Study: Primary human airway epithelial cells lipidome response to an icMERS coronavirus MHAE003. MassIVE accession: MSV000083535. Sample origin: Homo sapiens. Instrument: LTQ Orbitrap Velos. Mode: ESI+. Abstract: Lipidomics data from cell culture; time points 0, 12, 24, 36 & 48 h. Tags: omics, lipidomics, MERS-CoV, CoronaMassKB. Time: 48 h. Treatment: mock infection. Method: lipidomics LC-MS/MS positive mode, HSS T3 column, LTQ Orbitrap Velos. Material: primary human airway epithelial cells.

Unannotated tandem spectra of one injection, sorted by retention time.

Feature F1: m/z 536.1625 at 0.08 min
299.0615 100
149.0448 58
281.0509 55
344.9760 34
167.0553 25
415.0359 19
359.0283 14
221.0840 11
223.0635 9
239.0947 7
225.0427 7
341.0175 6
326.9646 3
355.0686 2

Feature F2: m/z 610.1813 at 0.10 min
355.0695 100
285.0093 29
221.0840 23
299.0612 22
239.0945 16
149.0447 14
281.0508 12
400.9839 10
415.0357 9
418.9946 8
167.0554 6
344.9759 5
225.0431 2
373.0809 2

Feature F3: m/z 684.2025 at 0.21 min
359.0281 100
355.0694 57
341.0172 42
429.0882 41
221.0842 35
225.0427 29
149.0448 25
239.0948 24
285.0095 19
299.0614 18
400.9853 11
281.0507 10
167.0553 10
418.9935 7

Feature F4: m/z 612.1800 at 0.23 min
357.0674 100
285.0093 98
287.0062 72
355.0694 65
149.0447 64
221.0841 49
299.0613 44
286.0095 40
356.0694 37
239.0945 36
301.0585 31
167.0554 31
402.9832 27
420.9915 25

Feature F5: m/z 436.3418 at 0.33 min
391.3596 100
418.2827 24
373.4358 16
419.2195 8
377.3294 5
362.4067 5
313.3264 5
376.3571 5
392.1024 4
324.9943 4
372.7430 3
187.2035 3
420.0498 3
281.1701 3

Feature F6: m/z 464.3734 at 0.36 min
447.3072 100
419.3839 47
446.4855 25
401.3972 8
448.4242 5
334.3451 5
383.4378 4
404.2972 4
171.1194 3
137.0456 3
367.2208 3
123.0898 2
221.2662 2
384.3328 2

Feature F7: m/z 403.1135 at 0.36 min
347.1398 100
384.3302 87
360.8236 76
215.1501 66
366.3264 64
144.0988 58
261.2319 54
269.1310 53
317.1205 51
120.8773 51

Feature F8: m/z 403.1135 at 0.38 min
385.4700 100
384.7113 42
386.3939 32
329.3914 19
357.7770 19
340.3669 18
339.3796 13
343.1665 12
359.2402 11
368.3960 8
169.1479 7
300.6837 7
361.0986 6
305.1328 6

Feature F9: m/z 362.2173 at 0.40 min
344.3481 100
299.2476 85
345.3004 82
232.1768 65
317.1936 63
327.2856 49
321.1924 28
303.0590 27
302.2523 21
326.0995 16
285.1756 15
318.1776 14
320.2290 13
269.2681 11

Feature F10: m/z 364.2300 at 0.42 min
346.1729 100
115.0826 27
347.2898 22
169.1756 21
251.2354 20
301.2538 17
319.3911 15
323.1005 14
234.1967 14
201.2056 11
304.2173 10
149.0537 10
195.2400 10
265.2649 10

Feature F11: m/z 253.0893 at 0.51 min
235.2805 100
195.1463 27
217.2740 11
140.1813 9
139.1481 8
193.2240 8
211.1392 6
225.2023 6
141.1260 6
209.2365 4
123.1593 2
143.1490 2
210.1935 2
218.0966 2

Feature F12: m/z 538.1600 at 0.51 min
301.0586 100
299.0616 90
417.0343 84
149.0449 73
283.0483 50
281.0511 49
300.0618 45
346.9744 28
167.0553 25
361.0255 24
282.0522 20
151.0417 19
221.0846 13
416.0362 12
